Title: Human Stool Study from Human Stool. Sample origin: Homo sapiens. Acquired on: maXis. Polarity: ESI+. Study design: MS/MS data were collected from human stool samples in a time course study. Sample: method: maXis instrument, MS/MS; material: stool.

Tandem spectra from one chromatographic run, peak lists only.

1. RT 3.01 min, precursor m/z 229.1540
>40%: [158.0979; 184.0760]
10-40%: [121.0759; 122.0270; 130.0658; 134.9422; 135.1247; 143.0734; 143.0949; 144.0822; 148.0471; 156.0787; 157.0872; 168.0819; 183.0948; 201.0315; 202.0832; 218.0769]

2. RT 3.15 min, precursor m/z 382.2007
>40%: [120.0806; 136.0764; 223.1067]
10-40%: [109.0669; 131.9733; 165.0002; 175.0674; 178.0856; 189.0818; 196.0296; 204.8914; 215.1007; 216.1031; 239.1027; 246.0310; 265.0896; 313.2118; 347.9896]

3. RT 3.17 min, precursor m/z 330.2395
>40%: [136.0769; 171.1487]
10-40%: [100.1146; 103.0584; 110.0749; 123.0467; 147.0865; 163.0694; 173.1280; 184.0782; 203.0409; 212.0204; 236.1188; 241.0805; 258.1106; 266.0867; 297.1083; 311.1432]

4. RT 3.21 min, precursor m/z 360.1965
>40%: [200.1393; 229.1562]
10-40%: [104.0556; 116.0722; 135.0511; 155.1159; 170.0596; 181.1006; 183.1112; 190.0481; 196.0939; 201.1421; 227.0593; 247.1125; 248.1457; 269.1343; 298.1644; 314.1222]

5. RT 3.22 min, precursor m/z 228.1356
>40%: [154.0652; 181.0761; 199.0881]
10-40%: [182.0792; 184.0780]
<10%: [127.0505; 131.0707; 148.0886; 153.0540; 153.0585; 155.0673; 168.0772; 179.0612; 180.0680; 184.1186; 200.0907; 200.9756; 209.0713]

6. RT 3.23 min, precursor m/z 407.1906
>40%: [407.1885]
10-40%: [66.9128; 120.0503; 150.0997; 166.0578; 175.0764; 179.0885; 194.1420; 228.0278; 233.0932; 255.0721; 290.1563; 298.1176; 306.1686; 326.1440; 339.2318; 349.1811; 351.1826]

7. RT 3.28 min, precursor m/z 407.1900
>40%: [349.1861; 407.1916]
10-40%: [110.0710; 136.0757; 183.0629; 207.0141; 255.1436; 268.1439; 289.1078; 304.1337; 325.3405; 337.2031; 339.2273; 350.1876; 357.2345; 365.1385; 383.2555; 404.2374]

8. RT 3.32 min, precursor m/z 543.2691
>40%: [110.0728; 279.1331]
10-40%: [191.0721; 195.0884; 215.1382; 229.1580; 280.1373; 306.1202; 336.2039; 439.1549; 440.1593; 510.2029; 522.2747; 541.3352]
<10%: [110.0931; 248.1278; 302.0998; 493.1828]

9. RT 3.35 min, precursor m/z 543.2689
>40%: [279.1344]
10-40%: [110.0723; 195.0882; 280.1375; 336.2030; 439.1592]
<10%: [111.0760; 166.0583; 220.1107; 265.1294; 294.1531; 302.0963; 306.1199; 318.1887; 324.1321; 482.2019; 510.1970; 522.2754]

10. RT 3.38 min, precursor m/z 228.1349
>40%: [154.0659; 181.0764; 199.0869]
10-40%: [182.0791; 200.0905]
<10%: [127.0555; 153.0571; 155.0658; 156.0705; 179.0587; 180.0675; 209.0685]

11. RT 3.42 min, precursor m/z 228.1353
>40%: [154.0659; 181.0767; 199.0869]
10-40%: [182.0795]
<10%: [127.0552; 128.0523; 146.0614; 147.0703; 153.0576; 155.0673; 156.0818; 179.0587; 180.0673; 200.0879; 207.0571; 209.0715]

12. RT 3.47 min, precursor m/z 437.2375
>40%: [437.2380]
10-40%: [136.0742]
<10%: [96.0537; 120.0838; 130.1033; 131.0514; 137.0718; 166.0906; 167.0688; 171.1451; 177.0752; 183.1182; 186.1252; 186.8667; 237.1253; 317.1186; 329.1792; 368.1420]

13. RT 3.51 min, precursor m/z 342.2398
>40%: [229.1545]
10-40%: [96.0499; 129.1037; 146.0601; 156.0597; 163.0748; 174.0543; 199.1890; 209.0832; 227.1048; 230.1649; 233.0692; 237.0909; 254.8489; 263.1153; 265.0876; 275.1730; 297.1127]

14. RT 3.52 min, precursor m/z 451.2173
>40%: [393.2115; 451.2184]
10-40%: [120.0818; 229.1507; 394.2209]
<10%: [130.0686; 134.1013; 147.0769; 159.1214; 173.1130; 223.1293; 234.1350; 251.1140; 293.1537; 323.2471; 372.0657; 388.0772; 408.2406]

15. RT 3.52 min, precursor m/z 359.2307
>40%: [138.0908; 141.1026; 155.1202; 183.1122; 200.1412]
10-40%: [124.0417; 127.0830; 132.0994; 156.1204; 166.0876; 171.1158; 172.1167; 184.1194; 201.1254; 215.1427; 228.1372; 257.1260; 263.1387]

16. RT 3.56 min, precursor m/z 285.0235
>40%: [108.0464; 156.0130]
10-40%: [92.0524; 130.0178]
<10%: [93.0563; 109.0485; 132.0153; 138.0937; 157.0145; 158.0086; 175.1168; 184.0740; 186.0927; 191.9670]

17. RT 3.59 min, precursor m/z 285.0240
>40%: [108.0466; 156.0134]
10-40%: [92.0522; 130.0186]
<10%: [109.0488; 132.0160; 157.0151; 158.0119; 184.0776]

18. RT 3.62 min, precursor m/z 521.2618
>40%: [521.2604]
10-40%: [120.0832; 239.0904]
<10%: [89.9723; 143.1176; 173.1306; 213.0949; 273.0646; 276.1378; 279.1365; 340.9773; 358.9921; 368.0484; 370.3209; 377.0607; 408.7806; 436.9399; 519.2510]

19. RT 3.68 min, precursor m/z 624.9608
>40%: [622.0386; 623.0391]
10-40%: [156.0103; 184.0760; 196.0973; 214.0885; 228.1404; 229.1605; 269.0080; 277.0834; 285.0247; 342.1362; 343.1448; 346.2296; 477.9982; 478.9976; 484.1818; 540.0073]

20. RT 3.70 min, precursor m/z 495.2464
>40%: [495.2470]
10-40%: [156.0141; 377.0067; 437.2420; 437.2977; 493.2277]
<10%: [136.0773; 159.0880; 173.1273; 203.1090; 235.1121; 237.1284; 251.1006; 295.1580; 356.9567; 358.9510; 358.9836; 427.2745]

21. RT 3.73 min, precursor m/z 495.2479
>40%: [173.0945; 185.1678; 194.1186; 213.1618; 493.2403; 495.2465]
10-40%: [110.0730; 136.0777; 156.0134; 187.1072; 199.1433; 215.1391; 247.1119; 279.1338; 437.2488; 438.2450; 475.2332; 493.3325]

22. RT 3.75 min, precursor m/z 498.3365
>40%: [173.0943; 185.1676; 213.1619]
10-40%: [129.1040; 156.0085; 159.0915; 171.1110; 174.0964; 177.0605; 187.1118; 214.1683; 217.1197; 362.1168; 495.2452; 496.2484]
<10%: [199.0974; 203.1043; 332.1513]

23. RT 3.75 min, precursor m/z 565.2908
>40%: [565.2902]
10-40%: [156.0145; 285.0220]
<10%: [92.0607; 108.0491; 163.0454; 171.1177; 185.1304; 189.0728; 192.1244; 200.0766; 243.0920; 258.1487; 277.1582; 279.1480; 424.1698; 504.2529; 523.3167]

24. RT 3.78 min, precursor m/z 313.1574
>40%: [120.0833]
10-40%: [103.0551; 121.0838]
<10%: [55.0795; 102.0538; 126.0601; 129.1033; 129.1265; 130.0668; 132.0819; 132.1001; 197.0207; 202.0815; 206.0530; 211.1170; 242.1164; 253.1322; 311.1505]

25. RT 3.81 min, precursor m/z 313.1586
>40%: [120.0829]
10-40%: [103.0563; 121.0847]
<10%: [104.0597; 110.0763; 129.0649; 144.0801; 164.0434; 166.0872; 177.0604; 177.0869; 206.0844; 210.1030; 222.0659; 234.1455; 249.2490; 267.1879; 282.1494]

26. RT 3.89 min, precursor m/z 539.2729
>40%: [539.2715]
10-40%: [120.0808; 199.1840; 203.1029; 215.1396; 257.0957; 287.0213; 481.2689; 537.2463]
<10%: [129.1092; 217.1181; 229.1564; 273.1370; 279.0889; 291.1309; 291.1716; 339.2085; 358.9834]

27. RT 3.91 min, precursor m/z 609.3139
>40%: [609.3148]
<10%: [156.0381; 187.0770; 201.1272; 213.1288; 229.1534; 241.0975; 294.2834; 295.1946; 311.1522; 322.0739; 324.1248; 377.1149; 390.2043; 426.1094; 510.4710; 511.9901; 594.2393]

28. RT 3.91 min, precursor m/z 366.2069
>40%: [120.0828; 162.0935; 207.1154]
10-40%: [121.0855; 128.1105; 132.1087; 144.0826; 163.0908; 165.0596; 173.1302; 185.0997; 208.1165; 210.1206; 253.1672; 260.0933; 343.2108]
<10%: [283.1345; 293.1639]

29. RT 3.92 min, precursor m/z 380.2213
>40%: [120.0829; 187.1454; 221.1296]
10-40%: [110.0759; 121.0882; 129.1033; 136.0747; 142.1248; 143.1228; 160.1106; 166.0922; 176.1150; 177.1018; 185.1093; 188.1463; 221.1631; 222.1316; 331.2109]

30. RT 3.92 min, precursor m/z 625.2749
>40%: [622.0338; 625.2717]
10-40%: [124.0920; 156.0182; 187.1465; 199.1818; 213.0917; 217.1786; 240.1139; 331.9489; 375.9616; 408.2625; 512.6155; 540.0148; 541.0157; 551.2358; 558.0357; 623.0333]
